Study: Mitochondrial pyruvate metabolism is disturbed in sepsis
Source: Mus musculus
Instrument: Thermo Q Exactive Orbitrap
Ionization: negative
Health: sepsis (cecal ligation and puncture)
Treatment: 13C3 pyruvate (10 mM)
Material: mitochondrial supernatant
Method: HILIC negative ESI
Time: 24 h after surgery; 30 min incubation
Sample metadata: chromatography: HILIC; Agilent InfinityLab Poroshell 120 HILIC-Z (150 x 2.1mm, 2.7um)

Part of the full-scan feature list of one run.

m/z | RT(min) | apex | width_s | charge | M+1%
212.070 | 34.49 | 5.8e5 | 6 | - | -
240.121 | 34.49 | 4.0e5 | 14 | - | -
130.087 | 34.49 | 3.9e5 | 23 | - | -
176.983 | 34.49 | 3.7e5 | 12 | - | -
223.019 | 34.50 | 8.1e6 | 6 | - | -
99.006 | 34.50 | 1.4e6 | 18 | - | -
129.019 | 34.50 | 6.5e5 | 16 | - | -
183.027 | 34.50 | 5.7e5 | 20 | - | -
171.027 | 34.50 | 4.8e5 | 17 | - | -
155.033 | 34.50 | 4.2e5 | 28 | - | -
208.950 | 34.50 | 3.3e5 | 19 | - | -
113.022 | 34.51 | 4.1e6 | 20 | - | -
169.012 | 34.51 | 7.7e5 | 19 | - | -
302.232 | 34.51 | 6.1e5 | 36 | - | -
166.994 | 34.54 | 5.3e5 | 10 | - | -
204.970 | 34.54 | 4.9e5 | 9 | - | -
181.009 | 34.55 | 2.5e6 | 17 | 1 | 5
112.986 | 34.55 | 1.1e6 | 32 | - | -
318.227 | 34.55 | 5.7e5 | 41 | - | -
218.986 | 34.55 | 3.6e5 | 10 | - | -
246.980 | 34.56 | 9.6e5 | 9 | - | -
221.001 | 34.56 | 3.7e5 | 10 | - | -
116.972 | 34.57 | 8.2e5 | 21 | - | -
235.017 | 34.57 | 7.0e5 | 10 | - | -
157.012 | 34.57 | 5.8e5 | 20 | - | -
212.080 | 34.57 | 3.6e5 | 11 | - | -
291.042 | 34.57 | 3.3e5 | 10 | - | -
169.048 | 34.58 | 3.6e6 | 28 | 1 | 8
303.003 | 34.58 | 1.4e6 | 10 | - | -
248.996 | 34.58 | 1.1e6 | 12 | - | -
317.019 | 34.58 | 7.9e5 | 7 | - | -
288.988 | 34.58 | 4.7e5 | 8 | - | -
143.991 | 34.58 | 4.7e5 | 22 | - | -
328.982 | 34.58 | 3.6e5 | 9 | - | -
267.045 | 34.58 | 3.3e5 | 14 | - | -
330.998 | 34.59 | 1.3e6 | 10 | - | -
263.011 | 34.61 | 5.2e6 | 14 | 1 | 7
209.004 | 34.61 | 2.7e6 | 22 | - | -
277.027 | 34.61 | 1.5e6 | 12 | - | -
251.050 | 34.61 | 1.2e6 | 21 | 1 | 15
